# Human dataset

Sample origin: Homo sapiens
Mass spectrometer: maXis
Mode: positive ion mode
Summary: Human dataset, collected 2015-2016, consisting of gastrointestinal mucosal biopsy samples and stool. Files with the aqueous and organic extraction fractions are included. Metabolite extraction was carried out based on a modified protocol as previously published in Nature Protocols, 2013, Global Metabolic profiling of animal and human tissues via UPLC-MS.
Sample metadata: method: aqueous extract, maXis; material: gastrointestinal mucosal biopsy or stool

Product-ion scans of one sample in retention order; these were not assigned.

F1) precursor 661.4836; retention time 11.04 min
{661.4863, 100%}
{415.3293, 5%}
{322.1916, 5%}
{254.1334, 5%}
{281.9588, 4%}
{171.9946, 4%}
{206.1697, 4%}
{212.9605, 4%}
{242.9715, 4%}
{58.9914, 4%}
{514.9399, 4%}
{136.0628, 4%}
{146.9496, 4%}
{183.1554, 4%}
{271.8311, 4%}
{481.7135, 4%}
{511.2973, 4%}
{184.0685, 4%}
{209.0136, 4%}
{498.2925, 4%}
{282.0823, 3%}
{309.1044, 3%}
{403.2733, 3%}
{212.0014, 3%}
{152.1171, 3%}
{490.0119, 3%}
{550.1879, 3%}
{550.9295, 3%}
{139.9905, 3%}
{186.9301, 3%}
{482.9271, 3%}
{220.9001, 3%}
{253.1394, 3%}
{519.3608, 3%}
{362.1198, 3%}
{540.0752, 3%}

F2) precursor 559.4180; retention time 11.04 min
{559.4163, 100%}
{184.0694, 11%}
{176.9886, 11%}
{228.9759, 9%}
{407.0663, 9%}
{181.0310, 8%}
{215.0950, 8%}
{235.8119, 8%}
{339.9008, 8%}
{191.1415, 7%}
{368.1667, 7%}
{192.9099, 7%}
{463.3845, 7%}
{206.8953, 7%}
{326.7604, 7%}
{442.7637, 7%}
{145.0953, 6%}
{330.7935, 6%}
{364.0363, 6%}
{540.0567, 6%}
{218.0084, 6%}
{237.9995, 6%}
{341.0194, 6%}
{499.7223, 6%}
{133.9817, 6%}
{224.1142, 6%}
{383.7289, 6%}
{431.3114, 6%}
{557.2508, 6%}
{541.1243, 6%}
{470.7174, 5%}
{266.0386, 5%}
{355.9317, 5%}
{411.1190, 5%}
{364.1994, 5%}
{412.1110, 5%}

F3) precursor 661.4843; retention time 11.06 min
{661.4847, 100%}
{352.0310, 8%}
{536.3307, 7%}
{606.3018, 7%}
{495.8948, 6%}
{344.8957, 6%}
{388.8781, 6%}
{163.0448, 6%}
{446.8974, 6%}
{453.7138, 6%}
{144.0699, 6%}
{261.8919, 6%}
{152.0507, 6%}
{578.5950, 6%}
{337.2418, 5%}
{411.8770, 5%}
{399.4225, 5%}
{558.1192, 5%}
{304.7826, 5%}
{432.7285, 5%}
{112.0830, 5%}
{186.1265, 5%}
{351.2557, 5%}
{336.1949, 5%}
{605.6608, 5%}
{391.0370, 5%}
{464.3135, 5%}
{467.1190, 5%}
{120.0809, 5%}
{411.7157, 5%}
{184.0739, 5%}
{187.1095, 5%}
{278.9761, 5%}
{422.1914, 5%}
{443.3076, 5%}
{423.7245, 5%}

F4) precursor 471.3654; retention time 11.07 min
{471.3634, 100%}
{366.7257, 11%}
{341.2994, 11%}
{363.1608, 8%}
{169.0270, 8%}
{194.9445, 8%}
{195.1304, 8%}
{343.3396, 8%}
{146.0953, 7%}
{274.8974, 7%}
{197.0204, 7%}
{136.0605, 7%}
{277.0868, 7%}
{255.8252, 7%}
{257.8193, 7%}
{332.8538, 7%}
{378.7494, 7%}
{109.1063, 6%}
{187.0333, 6%}
{295.7892, 6%}
{458.7961, 6%}
{241.0543, 6%}
{245.0581, 6%}
{391.3083, 6%}
{336.1767, 6%}
{345.7711, 6%}
{372.0558, 6%}
{199.0260, 6%}
{202.9968, 6%}
{252.0842, 6%}
{280.1326, 6%}
{341.2434, 6%}
{402.7346, 6%}
{406.0603, 6%}
{113.9723, 6%}
{115.9608, 6%}

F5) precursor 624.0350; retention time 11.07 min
{622.0294, 100%}
{540.0057, 12%}
{558.0169, 4%}
{477.9886, 4%}
{455.9864, 4%}
{393.9706, 4%}
{475.9930, 3%}
{624.0324, 2%}
{413.9750, 2%}
{415.9722, 2%}
{331.9541, 2%}
{457.9803, 2%}
{541.0096, 1%}
{351.9587, 1%}
{622.1170, 1%}
{329.9552, 1%}
{288.9310, 1%}

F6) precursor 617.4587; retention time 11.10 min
{617.4576, 100%}
{540.0053, 27%}
{393.9658, 14%}
{558.0148, 12%}
{395.9773, 11%}
{477.9870, 11%}
{455.9842, 10%}
{331.9578, 7%}
{457.9812, 7%}
{245.9383, 7%}
{413.9713, 6%}
{415.9741, 6%}
{475.9924, 6%}
{360.0310, 5%}
{337.1030, 5%}
{184.0711, 5%}
{319.1730, 5%}
{126.0006, 5%}
{191.9646, 5%}
{245.8273, 5%}
{254.9326, 5%}
{413.3709, 5%}
{476.5487, 5%}
{164.1456, 5%}
{296.9526, 5%}
{209.8996, 4%}
{269.9336, 4%}
{521.9415, 4%}
{499.0470, 4%}
{159.0014, 4%}
{225.9925, 4%}
{349.9604, 4%}
{327.9543, 4%}
{493.9991, 4%}
{232.9209, 4%}
{333.9466, 4%}

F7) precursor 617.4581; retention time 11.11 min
{617.4564, 100%}
{540.0047, 27%}
{393.9680, 11%}
{558.0157, 9%}
{475.9949, 9%}
{455.9851, 7%}
{331.9546, 6%}
{477.9882, 5%}
{309.9542, 5%}
{413.9821, 5%}
{124.1067, 4%}
{125.9901, 4%}
{453.0831, 4%}
{300.9394, 4%}
{351.9507, 4%}
{557.7952, 3%}
{187.9451, 3%}
{199.1099, 3%}
{135.9237, 3%}
{354.9409, 3%}
{394.9500, 3%}
{530.7197, 3%}
{292.9460, 3%}
{350.9503, 3%}
{239.8983, 3%}
{307.9487, 3%}
{415.9752, 3%}
{269.9381, 3%}
{289.9456, 3%}
{355.1333, 3%}
{368.7047, 3%}
{527.8527, 3%}
{557.1553, 3%}
{178.1647, 3%}
{290.9512, 3%}
{385.0539, 3%}

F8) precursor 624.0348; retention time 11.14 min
{622.0284, 100%}
{540.0040, 13%}
{477.9883, 5%}
{558.0157, 5%}
{475.9922, 4%}
{624.0302, 4%}
{393.9712, 3%}
{455.9842, 3%}
{413.9758, 2%}
{541.0076, 2%}
{415.9710, 2%}
{331.9526, 2%}
{457.9813, 1%}
{351.9607, 1%}
{289.9408, 1%}
{353.9537, 1%}
{352.9436, 1%}
{269.9349, 1%}
{478.9871, 1%}
{287.9480, 1%}

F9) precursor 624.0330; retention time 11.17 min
{622.0291, 100%}
{540.0057, 15%}
{477.9873, 6%}
{558.0169, 4%}
{475.9917, 4%}
{393.9686, 4%}
{455.9871, 3%}
{415.9706, 2%}
{413.9756, 2%}
{289.9436, 2%}
{331.9520, 2%}
{541.0112, 2%}
{624.0311, 2%}
{351.9594, 2%}
{395.9651, 1%}

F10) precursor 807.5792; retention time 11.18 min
{184.0735, 100%}
{807.5775, 35%}
{185.0749, 4%}
{623.4989, 4%}
{344.0840, 3%}
{162.9153, 3%}
{182.9940, 3%}
{602.5206, 3%}
{265.1510, 3%}
{448.0116, 3%}
{792.9587, 3%}
{574.7857, 3%}
{449.7383, 3%}
{408.4431, 3%}
{427.1512, 3%}
{595.8728, 3%}
{104.1050, 3%}
{629.8434, 3%}
{630.3174, 3%}
{69.0432, 3%}
{124.9941, 3%}
{97.0432, 3%}
{222.9967, 3%}
{418.8164, 3%}
{346.1556, 3%}
{393.2334, 3%}
{575.1098, 3%}
{618.9557, 3%}
{743.3276, 3%}
{312.1593, 3%}
{357.0876, 3%}
{467.2822, 3%}
{145.0905, 3%}
{167.0874, 3%}
{259.0016, 3%}
{603.3833, 3%}

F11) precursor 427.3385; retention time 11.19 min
{427.3382, 100%}
{357.2718, 9%}
{149.0705, 6%}
{174.9835, 6%}
{425.2870, 6%}
{342.7947, 6%}
{135.9306, 6%}
{142.9882, 5%}
{266.8823, 5%}
{301.1419, 5%}
{314.2031, 5%}
{161.0007, 5%}
{205.1947, 5%}
{183.0497, 5%}
{262.0721, 5%}
{273.9787, 5%}
{172.9866, 5%}
{184.0734, 5%}
{363.2252, 5%}
{416.8864, 5%}
{111.1170, 5%}
{140.9897, 5%}
{317.3681, 5%}
{211.0417, 5%}
{344.2057, 5%}
{367.0120, 5%}
{163.0213, 5%}
{233.0606, 5%}
{239.8183, 5%}
{412.3128, 5%}
{146.9882, 4%}
{221.0833, 4%}
{304.8312, 4%}
{385.2193, 4%}
{124.9986, 4%}
{196.1592, 4%}

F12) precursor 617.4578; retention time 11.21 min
{617.4574, 100%}
{540.0075, 58%}
{477.9861, 58%}
{558.0166, 31%}
{475.9935, 26%}
{287.9482, 16%}
{373.9644, 16%}
{413.9666, 16%}
{124.0049, 14%}
{354.9411, 14%}
{446.7378, 14%}
{199.0372, 13%}
{269.9353, 13%}
{393.9708, 12%}
{311.2679, 12%}
{540.1075, 12%}
{105.9854, 11%}
{528.0766, 11%}
{442.0948, 11%}
{236.2364, 11%}
{240.9339, 11%}
{289.9463, 11%}
{336.9425, 11%}
{611.7273, 11%}
{417.0203, 10%}
{125.9872, 10%}
{312.0610, 10%}
{420.2781, 10%}
{495.9931, 10%}
{168.1168, 10%}
{227.9844, 10%}
{261.2361, 10%}
{274.9309, 10%}
{329.9474, 10%}
{484.0766, 10%}
{292.9211, 10%}

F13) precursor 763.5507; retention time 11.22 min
{184.0732, 100%}
{763.5530, 34%}
{185.0771, 11%}
{760.5861, 7%}
{186.0786, 4%}
{134.0714, 3%}
{761.5924, 2%}
{577.5137, 2%}
{410.2206, 2%}
{155.0857, 2%}
{98.9796, 2%}
{113.0531, 2%}
{136.0790, 2%}
{232.1299, 2%}
{472.7249, 2%}
{496.2490, 2%}
{142.1178, 2%}
{661.0067, 2%}
{110.0718, 2%}
{110.1052, 2%}
{109.9467, 2%}
{303.2784, 2%}
{397.3356, 2%}
{708.0743, 2%}
{543.2210, 2%}
{229.1113, 2%}
{458.1194, 2%}
{543.1654, 2%}
{183.9822, 2%}
{96.0413, 2%}
{166.0612, 2%}
{109.0980, 2%}
{184.0442, 2%}
{437.0604, 2%}
{685.3097, 2%}
{125.0029, 2%}

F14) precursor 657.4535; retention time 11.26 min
{657.4505, 100%}
{569.1476, 12%}
{254.1017, 11%}
{125.0719, 11%}
{319.9975, 11%}
{611.1718, 11%}
{348.9535, 11%}
{290.9648, 10%}
{446.9310, 10%}
{339.1975, 10%}
{482.7392, 10%}
{129.0579, 10%}
{413.7429, 10%}
{138.0921, 9%}
{213.0562, 9%}
{134.9775, 9%}
{368.8421, 9%}
{357.8806, 9%}
{453.7011, 9%}
{469.9889, 9%}
{405.7960, 9%}
{554.8134, 9%}
{616.1747, 9%}
{157.0997, 9%}
{259.0400, 9%}
{557.1428, 9%}
{316.1475, 8%}
{377.2654, 8%}
{497.2635, 8%}
{614.4440, 8%}
{311.1872, 8%}
{410.0332, 8%}
{454.8916, 8%}
{152.0571, 8%}
{482.8266, 8%}
{551.6108, 8%}

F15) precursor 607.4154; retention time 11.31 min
{351.2211, 100%}
{309.2733, 75%}
{347.1825, 69%}
{310.1571, 55%}
{188.0086, 47%}
{311.1583, 42%}
{169.9997, 41%}
{184.0156, 29%}
{198.0298, 28%}
{352.2244, 26%}
{187.0292, 25%}
{142.0056, 24%}
{308.1506, 24%}
{254.0970, 23%}
{312.1699, 21%}
{330.1723, 21%}
{346.1812, 20%}
{605.3716, 20%}
{113.9748, 19%}
{329.1746, 18%}
{127.9910, 17%}
{173.9904, 17%}
{327.1560, 16%}
{155.9871, 16%}
{212.0452, 15%}
{365.1917, 15%}
{310.2809, 15%}
{186.0091, 15%}
{143.9847, 14%}
{268.1109, 14%}
{342.1409, 14%}
{240.0757, 14%}
{226.0605, 13%}
{159.9806, 13%}
{313.1646, 12%}
{301.1441, 12%}

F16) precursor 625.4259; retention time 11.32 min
{622.0206, 100%}
{623.0226, 49%}
{539.9974, 19%}
{477.9825, 9%}
{558.0089, 6%}
{475.9849, 5%}
{541.0050, 5%}
{393.9654, 5%}
{478.9813, 5%}
{331.9503, 4%}
{415.9677, 4%}
{455.9814, 3%}
{351.9576, 3%}
{310.1556, 3%}
{559.0126, 3%}
{476.9941, 2%}
{269.9340, 2%}
{333.9433, 2%}
{413.9723, 2%}
{291.9377, 2%}
{125.9879, 2%}
{289.9379, 2%}
{349.9584, 2%}
{416.9644, 2%}
{290.9250, 2%}
{394.9672, 2%}
{267.9361, 2%}
{456.9789, 2%}
{247.9303, 1%}
{353.9457, 1%}
{269.9813, 1%}
{332.9288, 1%}
{188.0071, 1%}
{287.9455, 1%}
{623.1171, 1%}
{183.9483, 1%}

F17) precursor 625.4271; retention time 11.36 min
{622.0217, 100%}
{623.0248, 38%}
{539.9991, 15%}
{558.0086, 9%}
{541.0007, 7%}
{455.9795, 5%}
{393.9645, 5%}
{475.9873, 5%}
{477.9837, 5%}
{331.9492, 4%}
{413.9702, 3%}
{415.9674, 3%}
{289.9389, 2%}
{351.9535, 2%}
{290.9249, 2%}
{476.9885, 2%}
{247.9304, 2%}
{310.1588, 2%}
{478.9839, 2%}
{333.9422, 2%}
{456.9867, 2%}
{458.9816, 2%}
{416.9635, 2%}
{248.9746, 2%}
{353.9513, 2%}
{125.9910, 2%}
{349.9601, 2%}
{559.0096, 2%}
{269.9362, 2%}
{391.9701, 2%}
{395.9604, 2%}
{369.2032, 1%}
{373.9593, 1%}
{457.9799, 1%}
{267.9386, 1%}
{229.9182, 1%}

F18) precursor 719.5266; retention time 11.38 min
{719.5250, 100%}
{184.0723, 51%}
{185.0750, 5%}
{363.2783, 5%}
{303.0950, 5%}
{677.3196, 5%}
{96.0647, 4%}
{395.0291, 4%}
{478.3427, 4%}
{178.0957, 4%}
{381.8700, 4%}
{375.2720, 3%}
{185.9666, 3%}
{625.2177, 3%}
{681.3037, 3%}
{167.0284, 3%}
{401.0490, 3%}
{476.8918, 3%}
{580.9068, 3%}
{229.0812, 3%}
{663.3625, 3%}
{311.9768, 3%}
{331.2300, 3%}
{344.8108, 3%}
{394.0893, 3%}
{456.1263, 3%}
{152.0510, 3%}
{393.7579, 3%}
{537.2611, 3%}
{622.3134, 3%}
{320.8978, 3%}
{338.1185, 3%}
{404.8236, 3%}
{447.6962, 3%}
{548.2408, 3%}
{202.0831, 3%}

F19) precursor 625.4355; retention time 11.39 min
{622.0286, 100%}
{623.0317, 47%}
{540.0043, 17%}
{558.0175, 8%}
{477.9882, 7%}
{393.9694, 5%}
{475.9897, 5%}
{541.0092, 5%}
{455.9864, 5%}
{415.9724, 4%}
{125.9903, 3%}
{351.9591, 3%}
{331.9527, 3%}
{413.9760, 3%}
{353.9550, 2%}
{289.9443, 2%}
{274.9297, 2%}
{287.9456, 2%}
{493.9943, 2%}
{291.9359, 2%}
{559.0201, 2%}
{373.9596, 2%}
{457.9867, 2%}
{267.9400, 2%}
{311.9471, 2%}
{456.9889, 2%}
{309.9520, 2%}
{478.9906, 2%}
{333.9476, 1%}
{622.3217, 1%}
{245.9345, 1%}
{495.9921, 1%}
{520.0029, 1%}
{129.9696, 1%}
{310.1571, 1%}
{190.9782, 1%}

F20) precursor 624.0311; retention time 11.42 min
{622.0283, 100%}
{540.0049, 14%}
{477.9873, 6%}
{558.0156, 5%}
{475.9894, 4%}
{393.9697, 3%}
{455.9873, 3%}
{624.0326, 3%}
{541.0068, 2%}
{331.9540, 2%}
{413.9766, 2%}
{415.9713, 2%}
{373.9602, 2%}
{351.9591, 2%}
{289.9413, 1%}
{457.9830, 1%}
{291.9406, 1%}
{391.9765, 1%}

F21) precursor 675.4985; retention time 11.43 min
{675.4992, 100%}
{184.0732, 4%}
{353.1770, 3%}
{193.8996, 3%}
{349.1726, 3%}
{478.3369, 3%}
{293.2274, 3%}
{473.5205, 3%}
{619.0499, 3%}
{631.2411, 3%}
{436.2463, 3%}
{583.9530, 3%}
{159.0943, 3%}
{312.0421, 3%}
{315.0211, 3%}
{136.9314, 3%}
{186.0696, 3%}
{349.1058, 3%}
{421.4158, 3%}
{199.0176, 3%}
{250.1502, 3%}
{419.0606, 3%}
{339.1756, 3%}
{585.0679, 3%}
{465.0077, 3%}
{493.1984, 3%}
{231.1286, 3%}
{552.1900, 3%}
{608.1534, 3%}
{164.9182, 3%}
{177.0071, 3%}
{233.8881, 3%}
{515.7657, 3%}
{534.0316, 3%}
{646.6056, 3%}
{396.7059, 3%}

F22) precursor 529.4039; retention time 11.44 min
{529.4048, 100%}
{469.1102, 9%}
{450.0504, 8%}
{301.1222, 8%}
{527.3794, 8%}
{184.0723, 8%}
{97.0354, 8%}
{399.2160, 8%}
{282.7437, 7%}
{339.7249, 7%}
{197.0790, 7%}
{329.7243, 7%}
{263.1093, 7%}
{384.7381, 7%}
{168.0446, 7%}
{184.8947, 7%}
{526.3846, 7%}
{247.1193, 7%}
{191.1058, 6%}
{289.1705, 6%}
{313.2068, 6%}
{491.3813, 6%}
{409.0098, 6%}
{426.0846, 6%}
{351.8894, 6%}
{186.0424, 6%}
{158.9865, 6%}
{243.0552, 6%}
{402.0767, 6%}
{283.9449, 6%}
{300.1331, 6%}
{301.1463, 6%}
{321.2040, 6%}
{249.2550, 6%}
{241.0667, 5%}
{323.0878, 5%}

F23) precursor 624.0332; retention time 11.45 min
{622.0290, 100%}
{540.0053, 12%}
{477.9886, 6%}
{393.9701, 4%}
{475.9931, 4%}
{558.0136, 4%}
{455.9858, 3%}
{415.9712, 2%}
{413.9755, 2%}
{624.0337, 2%}
{331.9514, 2%}
{541.0075, 2%}
{351.9588, 1%}
{289.9429, 1%}

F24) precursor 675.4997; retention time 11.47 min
{675.5002, 100%}
{184.0702, 5%}
{442.4128, 3%}
{321.2375, 3%}
{336.1751, 2%}
{170.2060, 2%}
{407.2125, 2%}
{286.1635, 2%}
{211.0245, 2%}
{265.9707, 2%}
{339.1941, 2%}
{475.2526, 2%}
{448.9507, 2%}
{297.1893, 2%}
{527.0269, 2%}
{541.4068, 2%}
{400.9497, 2%}
{511.8011, 2%}
{327.8647, 2%}
{320.8089, 2%}
{539.5352, 2%}
{258.2666, 2%}
{331.2639, 2%}
{335.2992, 2%}
{350.0276, 2%}
{408.2305, 2%}
{519.3929, 2%}
{296.2648, 2%}
{392.1938, 2%}
{405.1519, 2%}
{472.9111, 2%}
{166.0900, 2%}
{229.0362, 2%}
{385.8621, 2%}
{413.1773, 2%}
{670.2770, 2%}

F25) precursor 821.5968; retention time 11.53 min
{821.5958, 100%}
{184.0728, 24%}
{213.0854, 7%}
{615.9186, 6%}
{124.9964, 6%}
{96.0452, 6%}
{686.3097, 6%}
{773.4064, 6%}
{257.2039, 5%}
{634.6371, 5%}
{681.9891, 5%}
{136.0652, 5%}
{317.1665, 5%}
{185.0867, 5%}
{466.7671, 5%}
{503.1500, 5%}
{301.2776, 5%}
{293.1391, 5%}
{609.7775, 5%}
{213.1493, 5%}
{255.1550, 5%}
{331.1663, 5%}
{278.9929, 5%}
{166.9950, 4%}
{183.1690, 4%}
{211.1458, 4%}
{264.2683, 4%}
{418.1824, 4%}
{427.1523, 4%}
{433.3245, 4%}
{589.2733, 4%}
{596.0383, 4%}
{184.1010, 4%}
{199.1439, 4%}
{302.9291, 4%}
{324.2037, 4%}

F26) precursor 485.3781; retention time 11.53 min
{485.3804, 100%}
{161.0459, 7%}
{266.0939, 6%}
{179.9869, 5%}
{179.9602, 5%}
{257.0382, 5%}
{151.1504, 5%}
{414.8923, 5%}
{157.1024, 5%}
{194.8641, 5%}
{339.1868, 5%}
{139.1126, 4%}
{109.0711, 4%}
{335.1682, 4%}
{410.6962, 4%}
{228.0386, 4%}
{245.1019, 4%}
{253.9499, 4%}
{240.9557, 4%}
{285.0918, 4%}
{334.0119, 4%}
{163.9904, 4%}
{357.7944, 4%}
{349.0392, 4%}
{359.2435, 4%}
{208.0092, 3%}
{248.9038, 3%}
{381.2917, 3%}
{374.9296, 3%}
{181.9577, 3%}
{183.0605, 3%}
{371.2169, 3%}
{377.7368, 3%}
{433.1176, 3%}
{102.0145, 3%}
{293.0165, 3%}

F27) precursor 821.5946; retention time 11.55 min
{821.5958, 100%}
{184.0734, 16%}
{633.5884, 6%}
{819.3887, 6%}
{171.9347, 5%}
{161.1317, 5%}
{120.0875, 4%}
{221.1396, 4%}
{544.8023, 4%}
{573.5049, 4%}
{714.8932, 4%}
{165.1660, 4%}
{360.1482, 4%}
{617.4834, 4%}
{287.1394, 4%}
{185.0840, 4%}
{489.1018, 4%}
{172.1302, 4%}
{115.0977, 4%}
{212.1116, 4%}
{491.6989, 4%}
{666.3047, 4%}
{478.3169, 4%}
{775.2150, 4%}
{330.1939, 4%}
{429.2415, 4%}
{462.3371, 4%}
{474.2001, 4%}
{590.9487, 4%}
{226.1544, 4%}
{242.1822, 4%}
{411.0789, 4%}
{603.0176, 4%}
{170.2058, 4%}
{392.9027, 4%}
{417.2398, 4%}

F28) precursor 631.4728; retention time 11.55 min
{631.4749, 100%}
{336.1782, 13%}
{354.1799, 6%}
{269.0800, 5%}
{332.2544, 4%}
{252.0842, 4%}
{239.1325, 4%}
{251.0818, 4%}
{327.2238, 4%}
{337.1683, 4%}
{264.9311, 3%}
{265.2709, 3%}
{242.0554, 3%}
{381.2916, 3%}
{448.1971, 3%}
{182.0381, 3%}
{262.0594, 3%}
{295.1299, 3%}
{599.1968, 3%}
{601.9832, 3%}
{629.7740, 3%}
{362.9262, 3%}
{198.0293, 3%}
{280.1129, 3%}
{143.9841, 3%}
{175.0767, 3%}
{383.2539, 3%}
{228.0025, 3%}
{337.1969, 3%}
{338.1808, 3%}
{561.0302, 3%}
{210.0381, 3%}
{250.8865, 3%}
{334.1556, 3%}
{355.1806, 3%}
{156.1148, 3%}

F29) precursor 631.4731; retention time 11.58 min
{631.4744, 100%}
{336.1690, 6%}
{351.2468, 4%}
{301.1361, 3%}
{337.1770, 3%}
{275.1745, 3%}
{335.1798, 3%}
{252.0761, 3%}
{237.0315, 3%}
{519.2593, 3%}
{355.1967, 3%}
{456.1901, 3%}
{235.0617, 3%}
{605.0156, 3%}
{247.0756, 3%}
{367.1942, 3%}
{370.1873, 3%}
{279.9235, 2%}
{130.9960, 2%}
{184.0115, 2%}
{256.0797, 2%}
{226.0677, 2%}
{160.8668, 2%}
{213.1115, 2%}
{348.1632, 2%}
{151.9898, 2%}
{208.0148, 2%}
{425.7525, 2%}
{314.8872, 2%}
{327.2245, 2%}
{333.1514, 2%}
{219.1664, 2%}
{236.0654, 2%}
{249.2582, 2%}
{354.1921, 2%}
{239.9601, 2%}

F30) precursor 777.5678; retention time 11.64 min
{777.5667, 100%}
{184.0727, 30%}
{597.4951, 10%}
{387.2881, 7%}
{185.0723, 6%}
{180.0936, 5%}
{392.3041, 5%}
{109.1064, 5%}
{773.6539, 5%}
{538.9444, 5%}
{637.5582, 5%}
{129.1009, 4%}
{156.0776, 4%}
{361.2682, 4%}
{483.2944, 4%}
{709.0325, 4%}
{158.9665, 4%}
{131.0825, 4%}
{233.1002, 4%}
{388.3020, 4%}
{440.1830, 4%}
{628.9064, 4%}
{633.1307, 4%}
{339.2829, 4%}
{339.3149, 4%}
{260.1035, 4%}
{591.5626, 4%}
{750.4011, 4%}
{219.1429, 4%}
{325.9455, 4%}
{401.1607, 4%}
{507.3007, 4%}
{204.9359, 4%}
{314.1646, 4%}
{348.0817, 4%}
{392.2056, 4%}

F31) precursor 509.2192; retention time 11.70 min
{509.2202, 100%}
{147.0461, 3%}
{336.6689, 3%}
{507.1339, 3%}
{238.9142, 3%}
{136.0582, 3%}
{305.0569, 3%}
{434.7737, 3%}
{460.3345, 3%}
{191.1031, 3%}
{201.1658, 3%}
{423.7982, 3%}
{160.1214, 3%}
{303.2369, 3%}
{267.2754, 2%}
{286.9709, 2%}
{258.8673, 2%}
{310.0557, 2%}
{331.0141, 2%}
{332.9699, 2%}
{382.1964, 2%}
{191.1690, 2%}
{196.9311, 2%}
{233.1281, 2%}
{138.0525, 2%}
{249.1797, 2%}
{379.1906, 2%}
{185.0190, 2%}
{242.9684, 2%}
{247.1474, 2%}
{314.0094, 2%}
{314.1573, 2%}
{351.0360, 2%}
{148.0529, 2%}
{149.0632, 2%}
{507.3701, 2%}

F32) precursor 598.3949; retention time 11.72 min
{598.3923, 100%}
{497.2812, 17%}
{144.0747, 12%}
{166.0867, 11%}
{421.2430, 10%}
{177.1133, 10%}
{469.3341, 10%}
{232.1299, 10%}
{375.1988, 10%}
{184.0787, 10%}
{335.1243, 10%}
{266.0581, 10%}
{315.1587, 10%}
{515.3550, 10%}
{82.0280, 10%}
{141.9685, 10%}
{303.9487, 10%}
{279.0259, 9%}
{301.1394, 9%}
{469.2653, 9%}
{211.0359, 9%}
{375.9076, 9%}
{442.2244, 9%}
{391.1924, 9%}
{411.1150, 9%}
{299.9850, 8%}
{370.2063, 8%}
{124.0802, 8%}
{201.0020, 8%}
{270.1133, 8%}
{465.4322, 8%}
{489.1631, 8%}
{551.3360, 8%}
{123.0527, 8%}
{331.1805, 8%}
{521.1881, 8%}

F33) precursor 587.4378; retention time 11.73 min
{587.4382, 100%}
{299.1316, 19%}
{558.0020, 8%}
{300.1379, 5%}
{314.8221, 3%}
{205.0720, 3%}
{176.9567, 3%}
{425.9671, 3%}
{389.4093, 3%}
{507.5790, 3%}
{177.0229, 3%}
{363.2271, 2%}
{539.3926, 2%}
{177.1101, 2%}
{226.1208, 2%}
{258.0995, 2%}
{479.7099, 2%}
{282.1814, 2%}
{112.0497, 2%}
{257.1232, 2%}
{423.3047, 2%}
{159.1645, 2%}
{172.0206, 2%}
{233.0721, 2%}
{286.1218, 2%}
{415.3229, 2%}
{584.4050, 2%}
{184.0683, 2%}
{413.9872, 2%}
{584.8760, 2%}
{214.0260, 2%}
{313.1948, 2%}
{357.6683, 2%}
{458.1037, 2%}
{506.3661, 2%}
{127.1436, 2%}

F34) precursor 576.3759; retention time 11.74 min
{576.3721, 100%}
{101.0694, 14%}
{363.1729, 9%}
{513.7057, 9%}
{321.1919, 9%}
{144.0723, 9%}
{519.2485, 9%}
{291.0925, 8%}
{314.1595, 8%}
{133.0842, 8%}
{155.0511, 8%}
{415.2581, 8%}
{556.3322, 8%}
{219.0099, 8%}
{259.0776, 8%}
{267.2614, 8%}
{540.8801, 8%}
{198.0426, 7%}
{237.9927, 7%}
{574.2147, 7%}
{312.0070, 7%}
{434.2696, 7%}
{509.0355, 7%}
{200.0533, 7%}
{258.8281, 7%}
{170.0034, 7%}
{385.2703, 7%}
{404.4014, 7%}
{432.7797, 7%}
{292.0972, 7%}
{297.2084, 7%}
{362.0385, 7%}
{444.3141, 7%}
{264.2672, 6%}
{302.1462, 6%}
{307.1021, 6%}

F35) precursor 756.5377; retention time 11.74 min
{184.0701, 100%}
{146.9791, 18%}
{756.5353, 12%}
{697.4648, 6%}
{124.9959, 5%}
{551.4941, 5%}
{573.4742, 5%}
{698.4594, 4%}
{552.4910, 4%}
{363.2814, 3%}
{195.8806, 2%}
{575.0676, 2%}
{186.1263, 2%}
{339.2801, 2%}
{115.0830, 2%}
{478.3120, 2%}
{382.0349, 2%}
{574.4802, 2%}
{98.9849, 2%}
{279.1045, 2%}
{496.4494, 2%}
{166.0586, 2%}
{102.0550, 2%}
{185.0699, 2%}
{147.9805, 2%}
{406.3144, 2%}
{442.2300, 2%}
{104.1013, 2%}
{110.0708, 2%}
{120.0746, 2%}
{149.1288, 2%}
{130.0560, 2%}
{179.1715, 2%}
{308.0451, 2%}
{376.2525, 2%}
{441.3040, 2%}

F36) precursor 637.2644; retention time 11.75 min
{581.2054, 100%}
{525.1462, 48%}
{393.0587, 40%}
{582.2078, 37%}
{637.2625, 36%}
{337.0024, 30%}
{147.1084, 13%}
{394.0645, 10%}
{469.0893, 7%}
{393.0968, 7%}
{527.1487, 7%}
{583.2067, 7%}
{581.2782, 7%}
{526.1467, 7%}
{584.2155, 6%}
{239.0320, 5%}
{575.1790, 5%}
{338.0030, 5%}
{133.0946, 4%}
{449.1149, 4%}
{189.1505, 4%}
{115.0713, 4%}
{450.0564, 4%}
{150.9992, 4%}
{210.1055, 4%}
{323.1284, 4%}
{527.1991, 4%}
{169.0224, 4%}
{192.9890, 4%}
{287.8594, 4%}
{409.3341, 4%}
{471.0764, 4%}
{123.9640, 4%}
{161.1266, 4%}
{169.0612, 4%}
{335.2090, 4%}

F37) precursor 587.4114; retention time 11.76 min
{587.4111, 100%}
{299.1213, 7%}
{361.2154, 6%}
{397.1604, 3%}
{155.0909, 3%}
{144.0323, 3%}
{225.0874, 3%}
{277.9504, 3%}
{364.8865, 3%}
{181.0358, 3%}
{300.1222, 3%}
{240.1051, 3%}
{357.1819, 3%}
{486.9765, 3%}
{555.3456, 3%}
{239.1021, 3%}
{268.9218, 3%}
{302.1277, 3%}
{370.0150, 3%}
{112.0445, 2%}
{238.0521, 2%}
{268.9674, 2%}
{158.9565, 2%}
{522.0590, 2%}
{504.0497, 2%}
{188.9949, 2%}
{302.9930, 2%}
{409.1652, 2%}
{451.3389, 2%}
{557.9669, 2%}
{427.9639, 2%}
{277.1887, 2%}
{458.9592, 2%}
{264.8853, 2%}
{331.1056, 2%}
{367.3053, 2%}

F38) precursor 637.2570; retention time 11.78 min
{581.1981, 100%}
{525.1399, 40%}
{393.0555, 38%}
{582.2008, 35%}
{336.9984, 33%}
{637.2565, 25%}
{526.1401, 10%}
{147.1049, 9%}
{338.0004, 8%}
{583.2032, 6%}
{394.0583, 5%}
{469.0808, 5%}
{239.0285, 4%}
{527.1482, 4%}
{295.0860, 3%}
{339.0078, 3%}
{470.0866, 3%}
{283.0861, 3%}
{161.1186, 2%}
{141.0596, 2%}
{395.0620, 2%}
{151.0040, 2%}
{227.0288, 1%}
{525.2531, 1%}
{393.1241, 1%}
{163.0025, 1%}
{133.0899, 1%}
{260.9715, 1%}
{582.3131, 1%}
{449.1169, 1%}
{243.0574, 1%}
{580.6467, 1%}
{240.0359, 1%}

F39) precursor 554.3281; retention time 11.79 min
{554.3293, 100%}
{177.0997, 13%}
{253.2724, 12%}
{498.2440, 12%}
{437.2231, 11%}
{166.0764, 10%}
{178.1089, 10%}
{478.2932, 10%}
{287.9807, 10%}
{551.6503, 9%}
{154.0287, 9%}
{349.1577, 9%}
{371.2070, 9%}
{133.0776, 9%}
{238.0584, 9%}
{423.3247, 9%}
{449.0264, 9%}
{457.3283, 9%}
{343.7966, 8%}
{402.8442, 8%}
{243.0742, 8%}
{529.3169, 8%}
{124.9870, 8%}
{324.9671, 8%}
{479.2998, 8%}
{493.9432, 8%}
{188.9899, 8%}
{209.0325, 8%}
{387.0560, 8%}
{493.1175, 8%}
{339.1869, 8%}
{95.0762, 7%}
{217.9628, 7%}
{333.1591, 7%}
{480.2957, 7%}
{496.2740, 7%}

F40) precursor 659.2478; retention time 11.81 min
{659.2465, 100%}
{582.2396, 14%}
{177.1028, 14%}
{378.1825, 13%}
{110.0634, 13%}
{188.9740, 13%}
{443.1024, 13%}
{476.1398, 13%}
{407.7427, 13%}
{156.9812, 12%}
{137.1236, 12%}
{224.0359, 12%}
{283.0919, 12%}
{93.0728, 12%}
{365.1845, 12%}
{565.6825, 12%}
{276.7700, 11%}
{169.9938, 11%}
{335.0978, 11%}
{416.7530, 11%}
{115.0654, 11%}
{198.1099, 11%}
{139.9827, 11%}
{303.0845, 11%}
{184.0083, 10%}
{345.0089, 10%}
{469.2556, 10%}
{159.9714, 10%}
{326.1348, 10%}
{306.0678, 10%}
{366.2032, 10%}
{517.8329, 10%}
{592.2094, 10%}
{343.1653, 10%}
{364.1786, 10%}
{375.4122, 10%}
